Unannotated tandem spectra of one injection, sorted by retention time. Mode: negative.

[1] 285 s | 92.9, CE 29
92.8 (100) | 73.9 (1)

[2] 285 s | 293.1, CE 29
236.1 (100) | 221.2 (36)

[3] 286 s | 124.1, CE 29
123.8 (100) | 61.8 (52) | 79.6 (31) | 90.7 (14) | 59.7 (11) | 96.7 (7) | 104.9 (5) | 78.5 (4) | 80.9 (4) | 91.9 (2) | 95.0 (2)

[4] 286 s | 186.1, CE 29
166.9 (100) | 167.8 (64) | 124.8 (45) | 147.0 (43) | 165.8 (42) | 123.9 (37) | 147.9 (37) | 91.8 (36) | 141.0 (24) | 90.8 (20) | 92.9 (17) | 123.0 (17) | 155.0 (15) | 148.9 (14) | 145.7 (13) | 116.0 (13) | 122.1 (13) | 134.8 (10)

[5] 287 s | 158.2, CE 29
158.1 (100) | 113.0 (2) | 138.8 (1) | 128.9 (1) | 115.0 (1)

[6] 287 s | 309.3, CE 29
291.2 (100) | 171.0 (14) | 292.3 (14) | 201.1 (7) | 227.1 (7) | 273.2 (6) | 219.1 (3) | 209.0 (3) | 247.3 (2)

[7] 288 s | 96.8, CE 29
96.8 (100) | 52.8 (2) | 51.9 (1)

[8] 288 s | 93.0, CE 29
92.8 (100) | 91.7 (10)

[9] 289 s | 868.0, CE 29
704.9 (100) | 848.8 (91) | 851.5 (80) | 833.7 (59) | 846.1 (56) | 619.4 (42) | 836.4 (38) | 844.7 (33) | 808.8 (29) | 291.2 (28) | 754.5 (27) | 796.2 (27) | 835.1 (27) | 804.6 (24) | 849.8 (23) | 837.2 (22) | 557.5 (22) | 825.4 (21)

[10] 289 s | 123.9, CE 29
123.8 (100) | 61.7 (38) | 79.8 (31) | 90.6 (12) | 105.1 (10) | 79.1 (7) | 59.6 (6) | 94.8 (4) | 104.0 (3) | 81.9 (2) | 105.9 (2)

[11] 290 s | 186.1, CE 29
166.9 (100) | 147.9 (52) | 167.8 (49) | 123.9 (49) | 146.8 (36) | 166.0 (35) | 124.9 (33) | 91.9 (23) | 90.8 (21) | 141.0 (21) | 92.9 (20) | 116.0 (18) | 153.9 (15) | 122.8 (15) | 145.9 (15) | 148.9 (13) | 134.9 (11) | 89.8 (10)

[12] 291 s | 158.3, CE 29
158.0 (100) | 114.8 (3) | 112.9 (1) | 129.0 (1) | 138.9 (1) | 98.9 (1) | 140.0 (1)

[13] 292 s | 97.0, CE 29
96.7 (100) | 52.7 (2)

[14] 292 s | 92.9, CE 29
92.8 (100) | 58.9 (1)

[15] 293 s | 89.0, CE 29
88.8 (100) | 58.9 (1)

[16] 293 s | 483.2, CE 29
178.9 (100) | 160.9 (12) | 142.9 (6) | 321.1 (2)

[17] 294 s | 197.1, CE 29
179.0 (100) | 153.0 (42) | 180.1 (6) | 181.1 (6) | 154.1 (2)

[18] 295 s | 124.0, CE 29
123.8 (100) | 61.7 (26) | 79.6 (20) | 104.8 (9) | 90.8 (7) | 59.6 (5) | 77.9 (1) | 92.9 (1) | 85.9 (1)

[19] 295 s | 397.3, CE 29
160.8 (100) | 179.0 (77) | 142.9 (48) | 118.8 (20) | 130.9 (13) | 148.9 (7) | 124.8 (6) | 112.9 (5) | 159.1 (4) | 379.3 (2)

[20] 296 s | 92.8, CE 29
92.8 (100) | 74.0 (1) | 71.9 (1)

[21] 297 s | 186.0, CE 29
167.0 (100) | 146.9 (41) | 166.0 (40) | 147.9 (37) | 168.1 (32) | 123.9 (30) | 124.9 (29) | 91.8 (25) | 141.0 (22) | 92.8 (21) | 115.8 (18) | 90.8 (15) | 121.9 (13) | 146.2 (13) | 154.8 (10) | 123.0 (10) | 116.9 (9) | 134.8 (9)

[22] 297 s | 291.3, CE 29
160.9 (100) | 100.8 (18) | 112.9 (12) | 158.9 (9) | 142.8 (5)

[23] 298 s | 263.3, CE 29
219.1 (100) | 245.2 (81) | 157.0 (63) | 96.8 (40) | 164.9 (35) | 146.9 (26) | 220.1 (21) | 139.0 (20) | 201.1 (19) | 178.0 (12) | 181.0 (11) | 141.0 (10) | 227.1 (8) | 243.2 (8) | 168.9 (8) | 246.1 (7) | 179.0 (7) | 160.9 (7)

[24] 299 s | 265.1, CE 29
247.1 (100) | 142.8 (26) | 203.0 (5) | 149.0 (3) | 248.1 (3) | 96.7 (3) | 221.1 (2)

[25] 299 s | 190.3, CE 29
190.1 (100) | 189.4 (14)

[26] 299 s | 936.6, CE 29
675.3 (100) | 555.5 (92) | 918.3 (84) | 917.2 (78) | 697.9 (74) | 657.2 (66) | 397.2 (52) | 766.6 (39) | 904.8 (38) | 891.7 (32) | 791.4 (30) | 907.8 (30) | 379.2 (29) | 773.5 (29) | 802.5 (26) | 897.7 (22) | 900.6 (20) | 672.4 (20)

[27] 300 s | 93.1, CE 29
92.9 (100) | 92.2 (29)

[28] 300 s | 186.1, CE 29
166.9 (100) | 146.9 (50) | 168.0 (49) | 147.9 (42) | 123.8 (39) | 166.0 (31) | 124.9 (28) | 140.9 (21) | 92.9 (20) | 91.8 (18) | 115.9 (17) | 90.8 (16) | 122.9 (16) | 149.0 (15) | 186.1 (15) | 116.8 (12) | 121.7 (12) | 141.8 (12)

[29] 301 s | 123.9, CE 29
123.9 (100) | 61.8 (26) | 90.7 (18) | 79.7 (15) | 59.8 (10) | 104.7 (5) | 96.9 (5) | 79.0 (5) | 81.9 (3) | 120.9 (2)

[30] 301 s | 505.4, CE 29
343.3 (100) | 344.4 (13) | 313.2 (9) | 475.3 (8) | 161.0 (6) | 487.4 (3)

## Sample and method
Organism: Nicotiana tabacum
Preparation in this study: Lyophilized leaf (6 mg) extracted in methanol with recovery standards on a MicroLab STAR system; split for LC and GC. LC-MS on Thermo LTQ in positive and negative ion modes.
Method: LC-MS negative ion mode, Thermo LTQ
Material: leaf
Strain: White Burley
Title: M-CMV infected Nicotiana tabacum
Accession: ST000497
